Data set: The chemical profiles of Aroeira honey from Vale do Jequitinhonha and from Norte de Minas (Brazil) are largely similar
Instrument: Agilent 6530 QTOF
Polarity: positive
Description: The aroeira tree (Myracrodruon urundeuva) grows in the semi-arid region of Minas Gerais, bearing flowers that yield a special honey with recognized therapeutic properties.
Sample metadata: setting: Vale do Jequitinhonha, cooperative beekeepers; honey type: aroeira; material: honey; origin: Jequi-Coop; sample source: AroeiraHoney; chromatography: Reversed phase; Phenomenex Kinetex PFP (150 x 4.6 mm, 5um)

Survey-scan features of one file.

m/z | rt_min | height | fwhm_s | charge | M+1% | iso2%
437.124 | 2.88 | 1.3e3 | 9 | - | - | -
174.990 | 2.88 | 1.2e3 | 10 | - | - | -
277.053 | 2.89 | 1.9e3 | 6 | - | - | -
360.155 | 2.89 | 1.7e3 | 12 | - | - | -
140.957 | 2.89 | 1.2e3 | 8 | - | - | -
445.798 | 2.89 | 9.6e2 | 10 | - | - | -
282.112 | 2.89 | 9.6e2 | 4 | - | - | -
122.966 | 2.89 | 9.4e2 | 4 | - | - | -
305.086 | 2.90 | 2.2e3 | 4 | - | - | -
159.022 | 2.90 | 1.7e3 | 4 | - | - | -
100.933 | 2.90 | 1.6e3 | 14 | - | - | -
234.148 | 2.90 | 1.5e3 | 12 | - | - | -
277.049 | 2.90 | 1.3e3 | 8 | - | - | -
393.098 | 2.90 | 1.3e3 | 11 | - | - | -
143.081 | 2.90 | 1.1e3 | 6 | - | - | -
302.082 | 2.90 | 9.5e2 | 8 | - | - | -
437.055 | 2.91 | 2.0e3 | 20 | - | - | -
212.056 | 2.91 | 1.5e3 | 6 | - | - | -
511.163 | 2.91 | 1.4e3 | 13 | - | - | -
180.974 | 2.91 | 1.4e3 | 9 | - | - | -
176.968 | 2.91 | 1.3e3 | 18 | - | - | -
120.056 | 2.91 | 1.3e3 | 6 | - | - | -
103.039 | 2.91 | 1.2e3 | 6 | - | - | -
510.157 | 2.91 | 1.1e3 | 15 | - | - | -
204.084 | 2.91 | 1.0e3 | 8 | - | - | -
272.963 | 2.92 | 1.5e3 | 12 | - | - | -
273.109 | 2.92 | 1.3e3 | 9 | - | - | -
264.994 | 2.92 | 1.1e3 | 5 | - | - | -
439.051 | 2.92 | 9.9e2 | 7 | - | - | -
144.980 | 2.93 | 1.5e3 | 21 | - | - | -
129.012 | 2.93 | 1.2e3 | 11 | - | - | -
313.101 | 2.94 | 3.6e3 | 7 | 1 | 17 | -
169.008 | 2.94 | 2.8e3 | 6 | - | - | -
300.118 | 2.94 | 1.3e3 | 6 | - | - | -
437.128 | 2.94 | 1.1e3 | 17 | - | - | -
112.997 | 2.94 | 1.1e3 | 12 | - | - | -
274.092 | 2.94 | 1.0e3 | 5 | - | - | -
114.967 | 2.94 | 9.5e2 | 12 | - | - | -
307.107 | 2.94 | 9.4e2 | 12 | - | - | -
316.995 | 2.94 | 3.8e3 | 29 | - | - | -
130.992 | 2.94 | 2.2e3 | 13 | - | - | -
280.138 | 2.94 | 2.1e3 | 6 | - | - | -
244.119 | 2.94 | 1.8e3 | 5 | - | - | -
279.040 | 2.94 | 1.8e3 | 19 | - | - | -
409.132 | 2.94 | 1.7e3 | 7 | - | - | -
141.002 | 2.94 | 1.7e3 | 5 | - | - | -
203.098 | 2.94 | 1.5e3 | 9 | - | - | -
189.013 | 2.94 | 1.3e3 | 9 | - | - | -
196.953 | 2.94 | 1.2e3 | 10 | - | - | -
183.025 | 2.94 | 1.2e3 | 8 | - | - | -
205.062 | 2.94 | 1.2e3 | 12 | - | - | -
241.029 | 2.94 | 1.1e3 | 5 | - | - | -
367.172 | 2.94 | 9.3e2 | 6 | - | - | -
497.058 | 2.95 | 2.8e3 | 19 | - | - | -
259.084 | 2.95 | 1.8e3 | 10 | - | - | -
277.093 | 2.95 | 1.3e3 | 8 | - | - | -
329.171 | 2.95 | 1.2e3 | 8 | - | - | -
142.951 | 2.95 | 9.9e2 | 9 | - | - | -
279.163 | 2.95 | 9.7e2 | 3 | - | - | -
288.109 | 2.96 | 2.1e3 | 7 | - | - | -
305.136 | 2.96 | 2.1e3 | 10 | - | - | -
479.049 | 2.96 | 1.4e3 | 5 | - | - | -
273.063 | 2.96 | 1.1e3 | 9 | - | - | -
126.091 | 2.97 | 2.9e3 | 9 | - | - | -
296.125 | 2.97 | 2.8e3 | 12 | 1 | 28 | -
122.097 | 2.97 | 2.3e3 | 6 | - | - | -
180.976 | 2.97 | 1.5e3 | 18 | - | - | -
259.080 | 2.97 | 1.5e3 | 5 | - | - | -
327.117 | 2.97 | 1.4e3 | 5 | - | - | -
261.032 | 2.97 | 1.2e3 | 5 | - | - | -
134.892 | 2.97 | 9.4e2 | 3 | - | - | -
305.084 | 2.98 | 2.6e3 | 9 | - | - | -
185.040 | 2.98 | 2.6e3 | 24 | - | - | -
333.080 | 2.98 | 1.1e3 | 8 | - | - | -
109.943 | 2.98 | 1.0e3 | 7 | - | - | -
291.039 | 2.98 | 9.4e2 | 7 | - | - | -
310.092 | 2.99 | 1.2e3 | 6 | - | - | -
287.076 | 2.99 | 1.1e3 | 14 | - | - | -
351.067 | 2.99 | 9.9e2 | 4 | - | - | -
247.080 | 2.99 | 1.5e3 | 10 | - | - | -
102.998 | 2.99 | 1.0e3 | 16 | - | - | -
255.270 | 2.99 | 9.7e2 | 6 | - | - | -
252.957 | 3.00 | 1.7e3 | 8 | - | - | -
138.966 | 3.01 | 2.1e3 | 10 | - | - | -
254.994 | 3.01 | 1.5e3 | 24 | - | - | -
297.242 | 3.01 | 1.3e3 | 14 | - | - | -
427.074 | 3.01 | 1.2e3 | 24 | - | - | -
143.082 | 3.01 | 1.1e3 | 3 | - | - | -
622.256 | 3.01 | 9.6e2 | 4 | - | - | -
167.032 | 3.02 | 1.5e3 | 8 | - | - | -
415.076 | 3.02 | 1.0e3 | 5 | - | - | -
280.093 | 3.02 | 9.6e2 | 3 | - | - | -
333.116 | 3.03 | 1.9e3 | 6 | - | - | -
146.087 | 3.04 | 2.8e3 | 6 | - | - | -
140.986 | 3.04 | 1.8e3 | 11 | - | - | -
479.046 | 3.04 | 1.4e3 | 6 | - | - | -
274.137 | 3.04 | 1.0e3 | 3 | - | - | -
223.062 | 3.04 | 9.5e2 | 13 | - | - | -
302.145 | 3.04 | 3.2e3 | 12 | - | - | -
292.141 | 3.04 | 2.0e3 | 5 | - | - | -
114.065 | 3.04 | 1.3e3 | 18 | - | - | -
419.319 | 3.04 | 1.0e3 | 5 | - | - | -
511.166 | 3.04 | 9.7e2 | 7 | - | - | -
265.024 | 3.05 | 3.6e3 | 33 | - | - | -
172.097 | 3.05 | 2.8e3 | 7 | - | - | -
202.107 | 3.05 | 1.1e3 | 8 | - | - | -
287.120 | 3.05 | 1.0e3 | 5 | - | - | -
315.157 | 3.05 | 1.0e3 | 9 | - | - | -
156.960 | 3.06 | 1.0e3 | 7 | - | - | -
176.968 | 3.06 | 9.5e2 | 11 | - | - | -
261.096 | 3.07 | 2.8e3 | 4 | - | - | -
144.066 | 3.07 | 2.7e3 | 5 | - | - | -
112.076 | 3.07 | 1.3e3 | 6 | - | - | -
132.102 | 3.07 | 1.0e3 | 25 | - | - | -
111.056 | 3.07 | 9.9e2 | 3 | - | - | -
281.065 | 3.08 | 1.2e3 | 5 | - | - | -
370.110 | 3.08 | 1.0e3 | 4 | - | - | -
441.297 | 3.08 | 9.8e2 | 22 | - | - | -
174.991 | 3.09 | 1.2e3 | 15 | - | - | -
345.077 | 3.09 | 1.0e3 | 5 | - | - | -
142.946 | 3.09 | 9.5e2 | 6 | - | - | -
407.117 | 3.10 | 3.9e3 | 5 | 1 | 17 | -
319.103 | 3.10 | 1.4e3 | 4 | - | - | -
207.032 | 3.10 | 1.1e3 | 25 | - | - | -
256.080 | 3.10 | 1.1e3 | 5 | - | - | -
196.062 | 3.10 | 1.0e3 | 3 | - | - | -
130.050 | 3.10 | 2.5e3 | 5 | - | - | -
393.295 | 3.10 | 1.7e3 | 4 | - | - | -
252.955 | 3.10 | 9.8e2 | 8 | - | - | -
172.061 | 3.11 | 2.0e3 | 4 | - | - | -
156.103 | 3.11 | 1.9e3 | 5 | - | - | -
139.058 | 3.11 | 1.1e3 | 5 | - | - | -
249.043 | 3.11 | 1.1e3 | 10 | - | - | -
122.969 | 3.11 | 1.1e3 | 3 | - | - | -
274.092 | 3.11 | 9.6e2 | 8 | - | - | -
298.115 | 3.12 | 3.2e3 | 6 | 1 | 18 | -
393.102 | 3.12 | 1.6e3 | 8 | - | - | -
128.107 | 3.12 | 1.4e3 | 6 | - | - | -
174.114 | 3.12 | 1.3e3 | 5 | - | - | -
106.971 | 3.12 | 1.1e3 | 5 | - | - | -
198.968 | 3.12 | 1.1e3 | 4 | - | - | -
136.991 | 3.12 | 9.6e2 | 3 | - | - | -
109.051 | 3.13 | 1.7e3 | 5 | - | - | -
102.944 | 3.13 | 1.1e3 | 4 | - | - | -
150.112 | 3.13 | 9.9e2 | 28 | - | - | -
111.047 | 3.14 | 1.6e3 | 5 | - | - | -
272.966 | 3.14 | 1.3e3 | 10 | - | - | -
242.065 | 3.14 | 1.0e3 | 3 | - | - | -
168.066 | 3.14 | 9.6e2 | 7 | - | - | -
114.092 | 3.15 | 1.6e3 | 9 | - | - | -
160.097 | 3.15 | 1.5e3 | 9 | - | - | -
263.177 | 3.15 | 1.3e3 | 4 | - | - | -
332.136 | 3.15 | 9.4e2 | 9 | - | - | -
331.102 | 3.15 | 1.4e3 | 3 | - | - | -
110.009 | 3.15 | 1.2e3 | 3 | - | - | -
417.052 | 3.15 | 1.1e3 | 5 | - | - | -
207.028 | 3.15 | 9.6e2 | 5 | - | - | -
198.113 | 3.16 | 2.1e3 | 10 | - | - | -
363.089 | 3.16 | 1.7e3 | 5 | - | - | -
146.081 | 3.16 | 1.5e3 | 13 | - | - | -
143.031 | 3.16 | 1.2e3 | 3 | - | - | -
170.081 | 3.16 | 1.1e3 | 5 | - | - | -
127.073 | 3.16 | 1.1e3 | 16 | - | - | -
102.092 | 3.17 | 1.1e3 | 7 | - | - | -
113.964 | 3.18 | 1.9e3 | 56 | - | - | -
191.038 | 3.18 | 1.2e3 | 7 | - | - | -
122.097 | 3.19 | 3.3e3 | 3 | - | - | -
121.030 | 3.19 | 2.8e3 | 14 | - | - | -
161.066 | 3.19 | 2.7e3 | 9 | - | - | -
297.241 | 3.19 | 1.6e3 | 12 | - | - | -
122.965 | 3.19 | 1.4e3 | 7 | - | - | -
178.099 | 3.19 | 1.1e3 | 2 | - | - | -
133.928 | 3.19 | 1.1e3 | 17 | - | - | -
129.055 | 3.19 | 1.0e3 | 3 | - | - | -
329.172 | 3.20 | 1.7e3 | 12 | - | - | -
353.303 | 3.20 | 1.6e3 | 24 | - | - | -
168.951 | 3.20 | 1.1e3 | 3 | - | - | -
273.185 | 3.21 | 1.2e3 | 11 | - | - | -
255.270 | 3.21 | 1.1e3 | 5 | - | - | -
109.101 | 3.21 | 1.0e3 | 5 | - | - | -
288.109 | 3.21 | 9.9e2 | 7 | - | - | -
345.064 | 3.21 | 9.4e2 | 3 | - | - | -
254.995 | 3.21 | 1.5e3 | 10 | - | - | -
279.160 | 3.21 | 1.5e3 | 30 | - | - | -
315.157 | 3.21 | 1.2e3 | 8 | - | - | -
246.131 | 3.21 | 1.1e3 | 6 | - | - | -
252.956 | 3.21 | 1.0e3 | 14 | - | - | -
180.974 | 3.22 | 1.8e3 | 13 | - | - | -
178.096 | 3.22 | 1.2e3 | 5 | - | - | -
272.962 | 3.22 | 9.7e2 | 4 | - | - | -
162.076 | 3.23 | 2.4e3 | 4 | - | - | -
128.951 | 3.23 | 2.3e3 | 55 | - | - | -
441.802 | 3.23 | 1.0e3 | 36 | - | - | -
363.085 | 3.23 | 1.0e3 | 7 | - | - | -
382.146 | 3.24 | 1.8e3 | 44 | - | - | -
298.108 | 3.24 | 1.4e3 | 6 | - | - | -
246.134 | 3.25 | 1.4e3 | 6 | - | - | -
142.949 | 3.25 | 1.1e3 | 10 | - | - | -
185.040 | 3.25 | 1.1e3 | 14 | - | - | -
359.096 | 3.26 | 1.6e3 | 5 | - | - | -
189.012 | 3.26 | 9.5e2 | 8 | - | - | -
309.127 | 3.26 | 1.2e3 | 7 | - | - | -
250.087 | 3.28 | 1.5e3 | 4 | - | - | -
140.986 | 3.29 | 1.4e3 | 19 | - | - | -
193.930 | 3.29 | 1.0e3 | 12 | - | - | -
345.058 | 3.30 | 2.2e3 | 8 | - | - | -
174.991 | 3.30 | 1.2e3 | 3 | - | - | -
261.095 | 3.31 | 2.4e3 | 4 | - | - | -
122.097 | 3.31 | 2.2e3 | 6 | - | - | -
149.058 | 3.31 | 1.5e3 | 4 | - | - | -
273.106 | 3.31 | 1.1e3 | 12 | - | - | -
198.930 | 3.31 | 1.1e3 | 8 | - | - | -
161.063 | 3.31 | 1.8e3 | 11 | - | - | -
330.088 | 3.31 | 1.4e3 | 3 | - | - | -
175.920 | 3.31 | 1.2e3 | 20 | - | - | -
112.996 | 3.31 | 9.8e2 | 21 | - | - | -
212.926 | 3.31 | 9.4e2 | 9 | - | - | -
259.080 | 3.32 | 2.2e3 | 3 | - | - | -
141.003 | 3.32 | 1.3e3 | 15 | - | - | -
219.048 | 3.32 | 1.1e3 | 12 | - | - | -
464.374 | 3.33 | 3.2e3 | 3 | 1 | 28 | -
166.959 | 3.33 | 1.4e3 | 26 | - | - | -
256.155 | 3.33 | 1.4e3 | 3 | - | - | -
270.965 | 3.33 | 1.2e3 | 13 | - | - | -
158.095 | 3.33 | 9.4e2 | 4 | - | - | -
134.894 | 3.34 | 1.8e3 | 18 | - | - | -
142.086 | 3.34 | 1.5e3 | 3 | - | - | -
492.405 | 3.34 | 9.7e2 | 3 | - | - | -
265.022 | 3.35 | 1.8e3 | 4 | - | - | -
233.139 | 3.35 | 1.2e3 | 14 | - | - | -
184.094 | 3.35 | 1.2e3 | 2 | - | - | -
445.796 | 3.35 | 1.0e3 | 22 | - | - | -
169.009 | 3.36 | 1.5e3 | 11 | - | - | -
141.958 | 3.36 | 9.6e2 | 17 | - | - | -
424.182 | 3.37 | 3.6e3 | 4 | - | - | -
140.106 | 3.37 | 1.7e3 | 3 | - | - | -
186.113 | 3.37 | 1.5e3 | 2 | - | - | -
165.065 | 3.37 | 1.5e3 | 5 | - | - | -
100.956 | 3.37 | 1.1e3 | 22 | - | - | -
295.101 | 3.37 | 1.1e3 | 4 | - | - | -
465.122 | 3.37 | 3.6e3 | 4 | - | - | -
491.138 | 3.37 | 3.5e3 | 4 | - | - | -
509.147 | 3.37 | 3.2e3 | 3 | - | - | -
210.076 | 3.37 | 3.2e3 | 5 | - | - | -
399.204 | 3.37 | 2.8e3 | 5 | - | - | -
436.193 | 3.37 | 2.7e3 | 3 | 1 | 29 | -
437.125 | 3.37 | 2.5e3 | 4 | - | - | -
380.192 | 3.37 | 2.5e3 | 3 | 1 | 41 | -
360.164 | 3.37 | 2.0e3 | 3 | - | - | -
506.185 | 3.37 | 1.9e3 | 4 | - | - | -
126.055 | 3.37 | 1.8e3 | 4 | - | - | -
136.075 | 3.37 | 1.8e3 | 3 | - | - | -
428.026 | 3.37 | 1.7e3 | 4 | - | - | -
123.045 | 3.37 | 1.3e3 | 4 | - | - | -
414.145 | 3.37 | 1.2e3 | 3 | - | - | -
472.143 | 3.37 | 1.2e3 | 3 | - | - | -
168.065 | 3.37 | 1.1e3 | 4 | - | - | -
282.111 | 3.37 | 1.1e3 | 14 | - | - | -
224.095 | 3.37 | 1.0e3 | 3 | - | - | -
150.054 | 3.37 | 1.0e3 | 6 | - | - | -
166.050 | 3.37 | 9.9e2 | 6 | - | - | -
490.155 | 3.37 | 9.8e2 | 5 | - | - | -
114.091 | 3.37 | 9.6e2 | 6 | - | - | -
210.078 | 3.38 | 3.5e3 | 4 | - | - | -
621.143 | 3.38 | 3.5e3 | 2 | - | - | -
158.118 | 3.38 | 3.1e3 | 3 | - | - | -
109.029 | 3.38 | 2.9e3 | 5 | - | - | -
436.146 | 3.38 | 2.8e3 | 4 | - | - | -
336.067 | 3.38 | 2.7e3 | 3 | - | - | -
311.077 | 3.38 | 2.6e3 | 3 | - | - | -
167.997 | 3.38 | 2.5e3 | 2 | - | - | -
333.116 | 3.38 | 2.5e3 | 4 | - | - | -
154.050 | 3.38 | 2.5e3 | 3 | - | - | -
180.066 | 3.38 | 2.1e3 | 4 | - | - | -
510.115 | 3.38 | 2.1e3 | 3 | - | - | -
164.071 | 3.38 | 2.0e3 | 3 | - | - | -
361.110 | 3.38 | 2.0e3 | 5 | - | - | -
240.020 | 3.38 | 2.0e3 | 2 | - | - | -
228.083 | 3.38 | 1.9e3 | 2 | - | - | -
346.021 | 3.38 | 1.6e3 | 3 | - | - | -
354.175 | 3.38 | 1.5e3 | 3 | - | - | -
317.084 | 3.38 | 1.5e3 | 3 | - | - | -
358.150 | 3.38 | 1.4e3 | 4 | - | - | -
525.141 | 3.38 | 1.2e3 | 3 | - | - | -
451.146 | 3.38 | 1.2e3 | 5 | - | - | -
448.142 | 3.38 | 1.1e3 | 4 | - | - | -
140.003 | 3.38 | 1.1e3 | 4 | - | - | -
107.050 | 3.38 | 1.1e3 | 7 | - | - | -
264.100 | 3.38 | 1.0e3 | 3 | - | - | -
198.110 | 3.38 | 1.0e3 | 3 | - | - | -
330.117 | 3.38 | 9.4e2 | 4 | - | - | -
363.090 | 3.39 | 3.5e3 | 4 | - | - | -
331.100 | 3.39 | 3.1e3 | 4 | - | - | -
398.155 | 3.39 | 2.1e3 | 4 | - | - | -
290.162 | 3.39 | 2.0e3 | 3 | - | - | -
300.039 | 3.39 | 1.6e3 | 3 | - | - | -
102.128 | 3.39 | 1.5e3 | 9 | - | - | -
381.101 | 3.39 | 1.5e3 | 6 | - | - | -
378.176 | 3.39 | 1.3e3 | 4 | - | - | -
366.113 | 3.40 | 2.4e3 | 6 | - | - | -
158.154 | 3.40 | 1.3e3 | 5 | - | - | -
111.045 | 3.41 | 1.3e3 | 20 | - | - | -
223.063 | 3.41 | 1.1e3 | 21 | - | - | -
345.058 | 3.42 | 2.2e3 | 3 | - | - | -
161.060 | 3.42 | 1.8e3 | 21 | - | - | -
275.107 | 3.42 | 1.4e3 | 5 | - | - | -
315.157 | 3.42 | 1.4e3 | 9 | - | - | -
125.024 | 3.42 | 1.2e3 | 7 | - | - | -
218.933 | 3.42 | 9.6e2 | 11 | - | - | -
121.029 | 3.43 | 2.2e3 | 20 | - | - | -
311.137 | 3.43 | 9.6e2 | 8 | - | - | -
116.071 | 3.44 | 3.8e3 | 6 | - | - | -
265.023 | 3.44 | 1.9e3 | 8 | - | - | -
180.976 | 3.44 | 1.3e3 | 5 | - | - | -
104.009 | 3.45 | 1.4e3 | 12 | - | - | -
150.112 | 3.45 | 1.2e3 | 21 | - | - | -
137.965 | 3.45 | 1.1e3 | 8 | - | - | -
134.061 | 3.46 | 1.5e3 | 10 | - | - | -
114.064 | 3.46 | 1.5e3 | 14 | - | - | -
105.034 | 3.46 | 1.2e3 | 24 | - | - | -
254.994 | 3.46 | 1.2e3 | 3 | - | - | -
122.966 | 3.47 | 1.9e3 | 23 | - | - | -
109.944 | 3.48 | 1.7e3 | 4 | - | - | -
250.087 | 3.48 | 1.3e3 | 5 | - | - | -
167.032 | 3.48 | 1.4e3 | 5 | - | - | -
309.123 | 3.49 | 1.2e3 | 6 | - | - | -
102.944 | 3.50 | 1.3e3 | 4 | - | - | -
116.930 | 3.50 | 1.1e3 | 15 | - | - | -
179.070 | 3.50 | 9.5e2 | 8 | - | - | -
140.956 | 3.51 | 1.9e3 | 7 | - | - | -
279.159 | 3.51 | 1.4e3 | 9 | - | - | -
149.060 | 3.52 | 1.4e3 | 11 | - | - | -
254.997 | 3.52 | 1.1e3 | 7 | - | - | -
145.007 | 3.52 | 9.8e2 | 11 | - | - | -
254.994 | 3.53 | 1.3e3 | 4 | - | - | -
136.060 | 3.53 | 1.2e3 | 18 | - | - | -
144.981 | 3.53 | 1.1e3 | 11 | - | - | -
279.156 | 3.56 | 1.2e3 | 6 | - | - | -
114.947 | 3.57 | 1.3e3 | 19 | - | - | -
212.925 | 3.57 | 1.0e3 | 7 | - | - | -
168.953 | 3.57 | 9.5e2 | 8 | - | - | -
234.150 | 3.58 | 1.9e3 | 13 | - | - | -
219.046 | 3.58 | 1.7e3 | 6 | - | - | -
250.089 | 3.58 | 1.3e3 | 9 | - | - | -
122.055 | 3.58 | 1.2e3 | 54 | - | - | -
142.948 | 3.59 | 1.3e3 | 8 | - | - | -
383.147 | 3.61 | 9.7e2 | 12 | - | - | -
146.080 | 3.61 | 9.4e2 | 10 | - | - | -
216.124 | 3.62 | 1.2e3 | 28 | - | - | -
381.097 | 3.63 | 1.1e3 | 11 | - | - | -
301.195 | 3.63 | 9.5e2 | 3 | - | - | -
338.121 | 3.64 | 2.9e3 | 4 | - | - | -
244.941 | 3.65 | 2.1e3 | 109 | - | - | -
137.966 | 3.65 | 1.1e3 | 20 | - | - | -
226.071 | 3.68 | 1.9e3 | 13 | - | - | -
142.049 | 3.68 | 1.2e3 | 11 | - | - | -
154.976 | 3.68 | 9.8e2 | 4 | - | - | -
262.131 | 3.68 | 9.7e2 | 7 | - | - | -
274.093 | 3.69 | 2.7e3 | 11 | - | - | -
134.061 | 3.69 | 1.4e3 | 12 | - | - | -
296.075 | 3.69 | 1.2e3 | 13 | - | - | -
192.067 | 3.69 | 1.2e3 | 9 | - | - | -
262.127 | 3.69 | 1.1e3 | 7 | - | - | -
141.003 | 3.70 | 1.7e3 | 15 | - | - | -
110.954 | 3.70 | 1.1e3 | 6 | - | - | -
175.921 | 3.71 | 1.3e3 | 5 | - | - | -
174.128 | 3.71 | 9.3e2 | 4 | - | - | -
121.992 | 3.71 | 9.2e2 | 14 | - | - | -
137.046 | 3.72 | 3.7e3 | 9 | - | - | -
124.965 | 3.72 | 9.3e2 | 6 | - | - | -
110.072 | 3.73 | 1.7e3 | 5 | - | - | -
303.069 | 3.74 | 3.0e3 | 28 | - | - | -
133.929 | 3.74 | 1.5e3 | 4 | - | - | -
419.316 | 3.74 | 1.1e3 | 15 | - | - | -
110.071 | 3.75 | 2.5e3 | 32 | - | - | -
175.920 | 3.75 | 1.5e3 | 38 | - | - | -
126.968 | 3.75 | 1.2e3 | 39 | - | - | -
381.095 | 3.75 | 9.5e2 | 15 | - | - | -
441.803 | 3.75 | 1.2e3 | 32 | - | - | -
186.968 | 3.75 | 1.1e3 | 17 | - | - | -
353.303 | 3.76 | 1.1e3 | 10 | - | - | -
158.999 | 3.76 | 9.3e2 | 11 | - | - | -
104.010 | 3.77 | 1.3e3 | 7 | - | - | -
112.997 | 3.77 | 1.2e3 | 8 | - | - | -
329.085 | 3.78 | 3.1e3 | 15 | 1 | 13 | -
125.928 | 3.78 | 1.4e3 | 3 | - | - | -
254.995 | 3.78 | 1.2e3 | 20 | - | - | -
122.096 | 3.79 | 3.0e3 | 4 | - | - | -
109.944 | 3.79 | 1.8e3 | 4 | - | - | -
124.040 | 3.79 | 1.5e3 | 8 | - | - | -
124.991 | 3.79 | 9.6e2 | 7 | - | - | -
227.236 | 3.79 | 9.2e2 | 3 | - | - | -
315.158 | 3.80 | 2.0e3 | 12 | - | - | -
579.291 | 3.80 | 1.3e3 | 3 | - | - | -
245.078 | 3.80 | 1.3e3 | 3 | - | - | -
204.058 | 3.80 | 9.8e2 | 4 | - | - | -
121.029 | 3.80 | 3.6e3 | 9 | - | - | -
297.241 | 3.80 | 2.4e3 | 9 | - | - | -
329.173 | 3.80 | 2.3e3 | 18 | - | - | -
271.264 | 3.80 | 1.3e3 | 16 | - | - | -
